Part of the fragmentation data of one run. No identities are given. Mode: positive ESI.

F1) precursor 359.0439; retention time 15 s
132.004 / 194; 146.019 / 126; 199.991 / 346; 204.025 / 275; 226.006 / 96; 255.033 / 225; 257.049 / 156; 269.049 / 999; 301.039 / 368; 359.043 / 568

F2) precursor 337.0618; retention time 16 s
132.003 / 618; 138.053 / 165; 146.019 / 395; 175.045 / 269; 178.009 / 252; 203.077 / 352; 204.025 / 675; 233.052 / 186; 279.057 / 708; 337.062 / 999

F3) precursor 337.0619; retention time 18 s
132.003 / 431; 146.019 / 448; 169.037 / 162; 175.045 / 197; 178.009 / 226; 203.077 / 394; 204.024 / 736; 233.050 / 186; 279.056 / 706; 337.062 / 999

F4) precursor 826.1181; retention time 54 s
188.071 / 332; 189.074 / 31; 205.097 / 117; 206.100 / 29; 622.028 / 999; 623.033 / 178

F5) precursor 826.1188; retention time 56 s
146.061 / 26; 188.071 / 300; 189.073 / 51; 205.098 / 124; 206.100 / 21; 622.029 / 999; 623.032 / 148

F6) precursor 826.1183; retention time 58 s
146.061 / 23; 188.071 / 340; 189.074 / 37; 205.098 / 136; 622.029 / 999; 623.031 / 136

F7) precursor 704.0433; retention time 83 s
644.010 / 999; 645.018 / 151; 646.008 / 50

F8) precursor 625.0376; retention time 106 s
393.970 / 25; 475.994 / 22; 477.989 / 48; 540.007 / 111; 558.017 / 36; 622.029 / 999; 623.032 / 182

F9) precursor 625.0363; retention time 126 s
393.971 / 21; 477.989 / 46; 540.006 / 110; 558.017 / 35; 622.029 / 999; 623.032 / 185

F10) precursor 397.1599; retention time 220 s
361.183 / 40; 397.159 / 999

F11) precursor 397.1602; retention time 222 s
234.146 / 50; 361.183 / 159; 397.160 / 999

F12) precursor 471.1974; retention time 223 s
97.027 / 11; 108.045 / 25; 125.005 / 13; 156.075 / 49; 300.144 / 13; 311.079 / 18; 353.092 / 25; 435.222 / 122; 436.226 / 13; 471.197 / 999

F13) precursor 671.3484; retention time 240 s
291.025 / 31; 613.348 / 24; 623.031 / 30; 624.021 / 19; 671.347 / 999

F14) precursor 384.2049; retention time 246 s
84.084 / 52; 133.087 / 54; 277.096 / 47; 313.207 / 54; 331.215 / 70; 384.205 / 999

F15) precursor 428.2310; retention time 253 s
89.061 / 40; 133.088 / 53; 142.939 / 27; 174.070 / 25; 177.110 / 34; 233.074 / 49; 262.178 / 26; 425.219 / 39; 425.728 / 41; 428.231 / 999

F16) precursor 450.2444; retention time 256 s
89.061 / 18; 133.084 / 19; 144.079 / 17; 177.113 / 38; 221.139 / 18; 436.263 / 20; 447.233 / 84; 447.735 / 41; 450.243 / 999

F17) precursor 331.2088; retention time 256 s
199.122 / 27; 227.120 / 86; 238.087 / 29; 240.090 / 29; 241.099 / 40; 255.113 / 304; 256.115 / 51; 301.120 / 29; 329.193 / 72; 331.210 / 999

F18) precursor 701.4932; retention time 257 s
644.015 / 180; 701.493 / 999

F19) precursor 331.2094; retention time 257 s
210.091 / 45; 227.119 / 165; 239.090 / 34; 240.090 / 60; 241.096 / 39; 255.113 / 592; 256.116 / 57; 283.105 / 33; 329.194 / 120; 331.209 / 999

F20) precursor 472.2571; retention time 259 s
89.060 / 24; 133.085 / 61; 177.113 / 21; 218.098 / 11; 277.102 / 18; 288.198 / 14; 469.249 / 71; 469.745 / 42; 470.247 / 19; 472.257 / 999

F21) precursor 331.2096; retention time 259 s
184.041 / 80; 213.103 / 119; 226.075 / 151; 240.098 / 97; 241.098 / 676; 255.111 / 119; 283.109 / 362; 285.125 / 109; 329.191 / 129; 331.209 / 999

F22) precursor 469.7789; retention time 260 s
89.060 / 514; 133.087 / 999; 177.111 / 497; 196.090 / 525; 288.193 / 491; 290.210 / 456; 452.260 / 768; 468.219 / 531; 468.262 / 514

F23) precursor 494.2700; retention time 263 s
177.109 / 44; 271.107 / 45; 332.220 / 106; 333.057 / 48; 367.043 / 44; 464.261 / 53; 491.159 / 285; 492.164 / 95; 492.292 / 83; 494.269 / 999

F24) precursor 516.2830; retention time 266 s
133.087 / 74; 513.271 / 111; 514.267 / 57; 516.281 / 999

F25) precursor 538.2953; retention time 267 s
80.949 / 11; 89.060 / 16; 133.089 / 17; 144.077 / 11; 177.112 / 13; 410.972 / 8; 535.282 / 28; 535.789 / 19; 536.289 / 16; 538.296 / 999

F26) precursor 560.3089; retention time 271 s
89.059 / 31; 144.074 / 30; 557.813 / 32; 560.308 / 999

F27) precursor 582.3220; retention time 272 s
89.059 / 20; 133.088 / 14; 144.076 / 11; 166.091 / 11; 188.102 / 12; 393.194 / 11; 475.988 / 11; 579.318 / 14; 579.817 / 15; 582.322 / 999

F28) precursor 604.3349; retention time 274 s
133.087 / 28; 144.076 / 18; 177.113 / 22; 287.143 / 9; 299.139 / 10; 300.145 / 8; 320.042 / 9; 601.323 / 29; 601.824 / 23; 604.335 / 999

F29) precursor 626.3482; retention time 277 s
133.085 / 28; 476.996 / 26; 478.988 / 27; 541.012 / 100; 542.011 / 25; 559.019 / 39; 622.033 / 42; 623.032 / 999; 624.034 / 270; 626.345 / 104

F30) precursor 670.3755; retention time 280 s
133.085 / 36; 348.975 / 39; 622.030 / 98; 649.252 / 64; 650.264 / 51; 667.340 / 35; 670.374 / 999

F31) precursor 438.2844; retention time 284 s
246.221 / 36; 274.218 / 469; 275.218 / 67; 290.214 / 53; 292.226 / 138; 339.225 / 25; 419.264 / 23; 436.263 / 50; 438.285 / 999

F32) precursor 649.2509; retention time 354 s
255.111 / 38; 298.134 / 34; 299.140 / 999; 300.142 / 267; 301.121 / 57; 326.127 / 107; 327.134 / 36; 428.157 / 96; 429.164 / 70; 649.247 / 109

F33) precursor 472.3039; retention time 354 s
139.012 / 49; 397.273 / 108; 454.291 / 128; 455.291 / 66; 472.301 / 999

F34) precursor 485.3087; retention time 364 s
80.947 / 52; 181.083 / 56; 204.886 / 47; 483.298 / 81; 485.308 / 999

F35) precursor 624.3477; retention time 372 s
255.211 / 69; 393.971 / 28; 455.988 / 23; 475.994 / 27; 477.991 / 47; 540.007 / 124; 558.016 / 41; 622.029 / 999

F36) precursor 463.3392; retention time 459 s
121.103 / 238; 165.091 / 170; 343.220 / 394; 345.236 / 292; 463.340 / 999

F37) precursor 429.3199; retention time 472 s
175.147 / 33; 311.295 / 131; 312.301 / 37; 343.223 / 27; 353.177 / 54; 369.195 / 41; 371.186 / 126; 373.227 / 31; 427.210 / 38; 429.319 / 999

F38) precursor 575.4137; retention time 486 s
219.100 / 40; 343.218 / 44; 573.430 / 46; 575.414 / 999

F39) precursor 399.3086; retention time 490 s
283.270 / 36; 311.296 / 78; 343.220 / 168; 379.316 / 28; 399.309 / 999

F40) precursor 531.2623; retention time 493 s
263.046 / 26; 319.109 / 39; 361.234 / 106; 375.175 / 50; 529.347 / 25; 531.262 / 999

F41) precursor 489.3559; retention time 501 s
121.063 / 44; 121.104 / 45; 263.048 / 52; 319.114 / 92; 375.170 / 127; 451.297 / 84; 487.362 / 95; 489.356 / 999

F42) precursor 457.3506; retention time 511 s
97.099 / 16; 343.223 / 124; 344.224 / 27; 457.351 / 999

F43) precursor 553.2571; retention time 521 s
123.042 / 24; 179.107 / 22; 311.293 / 34; 419.185 / 61; 550.628 / 887; 551.634 / 460; 553.257 / 999

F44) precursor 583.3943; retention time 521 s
209.078 / 63; 441.323 / 49; 581.349 / 82; 581.397 / 56; 583.393 / 999

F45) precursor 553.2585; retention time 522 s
123.042 / 31; 199.131 / 33; 298.346 / 58; 419.176 / 45; 550.630 / 999; 551.355 / 48; 551.632 / 706; 553.257 / 620

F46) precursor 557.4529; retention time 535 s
301.212 / 999; 302.216 / 159

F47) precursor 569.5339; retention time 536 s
131.090 / 97; 211.090 / 85; 223.096 / 88; 267.124 / 81; 327.146 / 67; 535.335 / 286; 536.329 / 109; 551.519 / 79; 552.525 / 81; 569.536 / 999

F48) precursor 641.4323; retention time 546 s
123.042 / 65; 209.078 / 56; 281.144 / 54; 283.111 / 55; 283.263 / 261; 311.298 / 168; 638.616 / 81; 639.371 / 60; 639.445 / 52; 641.438 / 999

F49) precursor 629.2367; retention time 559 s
299.115 / 28; 331.103 / 999; 332.107 / 180; 333.112 / 31; 343.102 / 319; 344.109 / 47; 629.233 / 56

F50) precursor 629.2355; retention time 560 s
82.944 / 36; 123.043 / 149; 299.119 / 50; 331.103 / 999; 332.106 / 175; 343.102 / 332; 344.110 / 74; 626.415 / 44; 627.416 / 43; 629.238 / 50

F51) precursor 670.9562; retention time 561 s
241.144 / 60; 283.264 / 106; 311.296 / 181; 312.292 / 129; 669.432 / 84; 670.956 / 999

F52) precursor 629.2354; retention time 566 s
299.115 / 31; 331.104 / 999; 332.106 / 218; 333.109 / 23; 343.103 / 330; 344.105 / 80; 629.236 / 42

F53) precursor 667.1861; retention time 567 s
311.298 / 189; 331.106 / 412; 343.104 / 135; 629.235 / 96; 631.163 / 999; 632.166 / 602; 633.169 / 140; 639.189 / 88; 649.185 / 79; 663.154 / 110

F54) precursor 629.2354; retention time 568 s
299.115 / 29; 331.104 / 999; 332.107 / 193; 343.103 / 411; 344.104 / 70; 629.236 / 32

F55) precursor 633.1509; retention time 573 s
225.060 / 47; 301.060 / 44; 331.101 / 105; 332.106 / 112; 344.104 / 49; 355.069 / 51; 356.069 / 46; 357.070 / 113; 358.068 / 49; 633.151 / 999

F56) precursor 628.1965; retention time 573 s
223.063 / 339; 285.010 / 234; 299.062 / 236; 331.104 / 999; 332.108 / 190; 343.104 / 381; 355.070 / 614; 356.071 / 176; 357.069 / 147; 371.104 / 133

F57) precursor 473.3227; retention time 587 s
80.949 / 26; 123.040 / 29; 249.068 / 240; 250.086 / 32; 305.130 / 557; 306.135 / 72; 361.193 / 999; 362.196 / 300; 417.256 / 234; 418.257 / 53

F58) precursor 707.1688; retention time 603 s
223.062 / 64; 225.062 / 40; 285.009 / 35; 299.065 / 39; 355.071 / 81; 356.069 / 41; 357.068 / 100; 361.029 / 53; 373.094 / 37; 707.168 / 999

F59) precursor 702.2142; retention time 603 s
223.064 / 462; 285.010 / 204; 299.063 / 414; 341.017 / 222; 355.070 / 999; 356.071 / 293; 357.068 / 194; 359.027 / 466; 371.102 / 288; 429.090 / 168

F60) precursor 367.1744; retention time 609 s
80.949 / 192; 123.044 / 113; 235.097 / 107; 284.296 / 999; 285.298 / 192; 365.190 / 157

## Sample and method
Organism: Homo sapiens
Instrument: maXis
Preparation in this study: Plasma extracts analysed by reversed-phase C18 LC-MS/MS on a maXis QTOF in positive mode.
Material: blood plasma
Method: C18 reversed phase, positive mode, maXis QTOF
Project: ONR - Human-Plasma - QTOF
